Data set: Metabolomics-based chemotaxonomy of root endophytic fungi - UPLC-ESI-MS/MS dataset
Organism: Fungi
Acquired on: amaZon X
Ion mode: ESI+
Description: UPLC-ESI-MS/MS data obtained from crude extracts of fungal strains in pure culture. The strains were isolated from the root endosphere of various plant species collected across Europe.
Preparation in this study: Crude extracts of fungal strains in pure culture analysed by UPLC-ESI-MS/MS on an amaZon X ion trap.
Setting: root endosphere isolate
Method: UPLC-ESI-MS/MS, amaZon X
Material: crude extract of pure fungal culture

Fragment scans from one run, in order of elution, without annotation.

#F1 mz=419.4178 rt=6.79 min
> 50 %	306.9369 / 400.9697
15–50 %	288.8871
≤ 15 %	256.8915 / 289.9481 / 296.9534 / 304.9855 / 307.8690 / 358.9757 / 401.9588

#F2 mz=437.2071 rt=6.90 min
> 50 %	228.9265 / 246.8933
15–50 %	202.9196
≤ 15 %	191.0938 / 212.9393 / 229.9024 / 247.9263 / 269.2740 / 304.0530 / 417.0056

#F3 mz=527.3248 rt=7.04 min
> 50 %	256.8893 / 288.9133
15–50 %	257.8626
≤ 15 %	207.0876 / 289.8959 / 302.8787 / 391.8528 / 477.9625 / 492.9402 / 495.0103

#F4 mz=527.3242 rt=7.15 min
> 50 %	256.8795 / 288.8712 / 302.9220 / 494.9672 / 508.9901
15–50 %	228.9336 / 481.0974 / 506.9051 / 507.0711 / 509.8490

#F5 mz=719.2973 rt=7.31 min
> 50 %	274.1584 / 452.9076
≤ 15 %	228.8906 / 238.1835 / 256.1181 / 275.1748 / 288.9096 / 453.9302 / 673.1624 / 701.1322

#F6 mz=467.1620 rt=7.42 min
> 50 %	228.9165 / 434.8679
15–50 %	190.9164 / 202.8787 / 258.8654 / 435.8332 / 443.4283 / 449.0260
≤ 15 %	395.0529 / 433.1294

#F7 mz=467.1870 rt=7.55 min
> 50 %	207.1179 / 228.9310 / 296.0201 / 364.8849 / 402.9301 / 408.0618 / 432.9088 / 433.9187 / 437.0293 / 446.9830

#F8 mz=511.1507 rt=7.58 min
> 50 %	302.9262
15–50 %	303.9409 / 476.9401 / 478.8827 / 493.0488 / 493.9846
≤ 15 %	271.0760 / 400.8739 / 465.0581 / 480.0895

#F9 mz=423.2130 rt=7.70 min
> 50 %	376.9359
15–50 %	360.9755 / 377.9272 / 378.9920 / 379.9597 / 394.9048 / 404.8912
≤ 15 %	395.0940 / 395.8329 / 402.9368

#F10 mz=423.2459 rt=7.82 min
> 50 %	376.9270 / 403.0813 / 405.0512
15–50 %	279.0485 / 281.0418 / 360.9707 / 377.8868 / 386.9958 / 395.0165 / 404.0343

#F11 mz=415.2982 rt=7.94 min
> 50 %	119.0678
15–50 %	294.9550 / 397.0056
≤ 15 %	127.0652 / 133.0079 / 190.9434 / 206.9785 / 276.8773 / 278.9544 / 395.0639

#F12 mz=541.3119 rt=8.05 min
> 50 %	302.9404
15–50 %	303.9661 / 522.1664 / 523.1482
≤ 15 %	270.9329 / 314.9663 / 407.1102 / 481.0250 / 496.1956 / 508.9256
